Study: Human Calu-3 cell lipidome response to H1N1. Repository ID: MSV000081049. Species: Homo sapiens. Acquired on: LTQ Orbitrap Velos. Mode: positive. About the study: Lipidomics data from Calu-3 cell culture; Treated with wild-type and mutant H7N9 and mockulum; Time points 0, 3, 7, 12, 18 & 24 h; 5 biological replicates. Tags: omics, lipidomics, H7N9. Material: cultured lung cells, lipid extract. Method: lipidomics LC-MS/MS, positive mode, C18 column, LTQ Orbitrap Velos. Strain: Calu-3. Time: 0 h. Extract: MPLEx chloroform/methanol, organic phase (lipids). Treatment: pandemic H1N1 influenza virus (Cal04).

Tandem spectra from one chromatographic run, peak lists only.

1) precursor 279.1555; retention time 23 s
148.905; 22
166.918; 10
204.985; 100
219.185; 2
234.997; 2
237.270; 3
237.911; 6
243.223; 7
261.059; 28
261.957; 8

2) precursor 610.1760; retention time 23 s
149.043; 17
167.054; 3
221.081; 28
225.039; 2
227.922; 2
229.921; 3
239.091; 12
266.995; 5
281.047; 17
285.006; 25
299.057; 19
344.973; 3
355.065; 100
400.979; 11
415.031; 9
418.990; 4

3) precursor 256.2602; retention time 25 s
137.838; 5
141.097; 8
149.092; 4
171.170; 4
178.192; 5
186.227; 7
196.226; 10
196.957; 5
199.002; 5
202.153; 4
210.113; 8
212.826; 10
214.827; 23
215.812; 36
220.278; 10
226.121; 7
238.227; 100
239.093; 65

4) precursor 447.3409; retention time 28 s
120.980; 2
127.110; 3
138.991; 6
149.022; 13
179.033; 17
181.031; 5
232.813; 3
250.832; 3
316.854; 4
318.852; 13
328.845; 5
356.896; 16
357.894; 3
358.894; 55
374.850; 3
389.774; 3
407.783; 100
417.778; 26

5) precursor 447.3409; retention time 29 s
141.136; 79
149.032; 11
289.133; 100
307.183; 51
307.933; 4
322.061; 4
383.821; 9
384.908; 12
389.285; 6
400.490; 5
402.847; 10
404.952; 4
405.910; 14
406.863; 10
412.966; 6
419.873; 6
428.810; 17
430.851; 47

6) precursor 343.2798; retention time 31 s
138.991; 3
229.920; 11
231.917; 5
239.917; 4
240.227; 3
243.096; 3
280.811; 3
290.802; 3
302.842; 4
316.854; 15
318.850; 6
319.854; 13
320.850; 100
326.848; 2
329.853; 2
330.845; 23

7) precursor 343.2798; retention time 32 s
100.972; 10
118.976; 44
231.101; 100
240.285; 12
243.056; 28
257.951; 7
280.922; 6
283.079; 17
284.048; 6
286.171; 7
299.991; 5
300.735; 10
301.934; 12
302.844; 13
307.093; 12
308.108; 8
325.112; 27
326.173; 27

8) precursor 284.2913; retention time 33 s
110.990; 5
133.045; 5
163.146; 5
171.184; 9
174.187; 11
192.033; 5
220.218; 4
222.889; 9
225.168; 12
229.220; 4
238.176; 7
239.118; 31
242.004; 7
242.896; 15
248.099; 7
249.196; 4
266.202; 77
267.183; 100

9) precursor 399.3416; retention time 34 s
98.983; 12
101.058; 37
101.094; 7
111.043; 97
124.998; 7
129.053; 75
143.009; 18
147.063; 6
192.911; 4
199.070; 100
202.004; 5
255.193; 13
299.158; 34
367.741; 43
376.318; 5
377.736; 27
382.843; 5

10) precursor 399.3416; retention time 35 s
111.075; 4
129.032; 7
199.032; 9
255.146; 100
256.119; 2
273.244; 20
287.134; 4
299.119; 94
300.173; 2
313.230; 3
322.910; 3
338.922; 2
341.041; 2
354.796; 5
357.838; 9
358.841; 6
381.279; 10
390.855; 2

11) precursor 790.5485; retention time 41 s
294.747; 3
326.364; 3
530.321; 5
591.533; 8
605.600; 100
654.677; 10
701.657; 6
702.725; 6
705.965; 5
734.871; 9
747.742; 6
752.719; 8
755.245; 4
763.322; 10
772.259; 12
775.310; 8
781.484; 16

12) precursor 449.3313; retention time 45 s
91.891; 4
104.118; 3
105.860; 4
107.966; 3
109.074; 12
134.832; 3
179.033; 13
181.030; 12
211.935; 3
320.848; 11
358.893; 26
359.895; 5
360.892; 37
381.138; 3
408.785; 9
409.781; 100
413.030; 4
419.776; 19

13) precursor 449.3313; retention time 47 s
320.953; 20
350.959; 17
364.027; 25
374.832; 21
385.813; 32
386.981; 34
389.122; 54
389.955; 18
404.114; 28
408.830; 43
409.458; 38
412.191; 21
419.112; 17
422.011; 25
430.746; 100
431.681; 56
432.479; 32
433.126; 59

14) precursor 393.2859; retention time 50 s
113.147; 21
149.019; 61
150.056; 54
151.052; 17
261.071; 14
263.251; 12
279.238; 11
280.189; 35
281.187; 86
282.979; 14
307.942; 16
332.991; 13
334.043; 16
352.852; 29
357.066; 20
365.898; 29
375.160; 100
375.931; 29

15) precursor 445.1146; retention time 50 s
105.015; 4
117.024; 4
138.991; 8
149.042; 7
179.032; 19
202.893; 5
206.060; 5
267.962; 6
316.854; 16
326.849; 5
334.278; 5
341.014; 13
356.896; 70
359.024; 14
405.785; 100
415.780; 21

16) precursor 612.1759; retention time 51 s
149.042; 22
167.053; 11
221.081; 38
223.076; 11
229.920; 16
239.092; 18
281.048; 12
283.043; 11
285.005; 23
286.004; 21
287.002; 28
299.058; 13
301.055; 13
355.065; 58
356.066; 30
357.063; 100
402.977; 15
417.028; 9

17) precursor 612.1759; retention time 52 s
221.054; 4
223.097; 7
269.027; 4
281.137; 4
283.047; 8
355.135; 51
356.089; 58
357.044; 100
371.069; 5
372.053; 4
373.169; 7
505.156; 4
548.965; 3
552.082; 3
568.858; 5
579.201; 14
593.743; 12
594.947; 14

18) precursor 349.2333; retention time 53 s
149.037; 44
195.189; 15
217.067; 13
233.006; 88
247.112; 100
250.028; 10
251.138; 42
265.245; 18
287.140; 10
289.124; 16
303.148; 19
303.946; 11
304.998; 9
307.948; 16
308.947; 11
313.302; 13
331.197; 36
331.955; 45

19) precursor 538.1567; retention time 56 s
281.059; 11
282.124; 9
283.013; 15
301.011; 2
342.946; 3
405.212; 3
474.846; 4
475.960; 3
478.887; 3
482.690; 2
496.658; 5
497.508; 4
501.950; 3
504.405; 4
505.121; 45
519.895; 14
521.046; 100
521.666; 6

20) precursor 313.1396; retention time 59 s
91.053; 28
101.058; 19
111.043; 98
115.963; 14
129.053; 70
130.166; 13
149.020; 15
163.901; 15
183.098; 55
202.918; 16
255.885; 37
258.224; 14
271.163; 32
280.808; 100
289.808; 36
290.802; 38
303.824; 15

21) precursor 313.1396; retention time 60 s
91.094; 11
111.103; 8
129.068; 34
147.177; 10
165.152; 10
179.045; 8
183.191; 59
201.165; 44
205.075; 100
211.196; 9
239.207; 21
253.184; 15
263.299; 16
277.298; 21
281.204; 13
285.289; 46
295.173; 78
296.339; 15

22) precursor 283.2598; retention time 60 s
95.084; 40
97.100; 19
107.084; 14
109.100; 40
121.100; 28
123.115; 21
133.084; 18
135.114; 20
149.131; 17
151.027; 10
163.146; 10
189.878; 12
227.922; 49
259.966; 45
265.210; 17
265.249; 14
278.810; 78
283.259; 100

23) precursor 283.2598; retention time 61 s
97.127; 5
122.954; 3
137.125; 6
151.150; 3
155.170; 5
169.169; 3
177.158; 9
185.184; 5
211.195; 3
223.043; 7
224.220; 3
225.125; 6
237.099; 4
241.117; 6
241.960; 19
247.285; 21
265.164; 100
266.310; 14

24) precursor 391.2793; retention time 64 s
113.072; 22
148.936; 80
166.935; 15
261.031; 24
279.063; 100

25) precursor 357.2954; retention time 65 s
115.037; 21
115.962; 3
133.047; 3
227.923; 3
267.964; 35
287.004; 3
298.843; 4
316.853; 100
317.855; 4
326.848; 23

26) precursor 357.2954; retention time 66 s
113.091; 9
114.973; 44
133.014; 27
226.082; 4
227.246; 19
245.141; 100
296.958; 3
315.907; 14
316.989; 3
339.163; 15
340.059; 4

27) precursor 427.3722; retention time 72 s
101.058; 51
106.022; 3
111.043; 100
126.012; 2
129.053; 72
136.060; 7
147.063; 4
159.954; 3
185.112; 2
268.106; 2
269.206; 10

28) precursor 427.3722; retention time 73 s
111.059; 2
128.960; 12
269.141; 100
287.195; 25
409.129; 3
410.362; 3

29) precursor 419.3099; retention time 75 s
85.090; 13
127.077; 47
149.063; 14
221.158; 3
275.080; 100
289.014; 3
293.221; 28
356.822; 3
358.746; 10
359.863; 5
373.130; 4
377.854; 6
378.783; 9
383.261; 3
384.374; 3
391.945; 3
401.095; 19
402.010; 7

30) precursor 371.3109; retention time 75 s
101.058; 44
111.043; 100
129.053; 95
138.991; 5
147.063; 17
168.968; 4
195.034; 18
242.192; 4
266.239; 4
275.968; 4
285.008; 8
316.855; 13
320.857; 5
329.079; 5
348.898; 15
355.064; 4
361.955; 8
367.827; 4
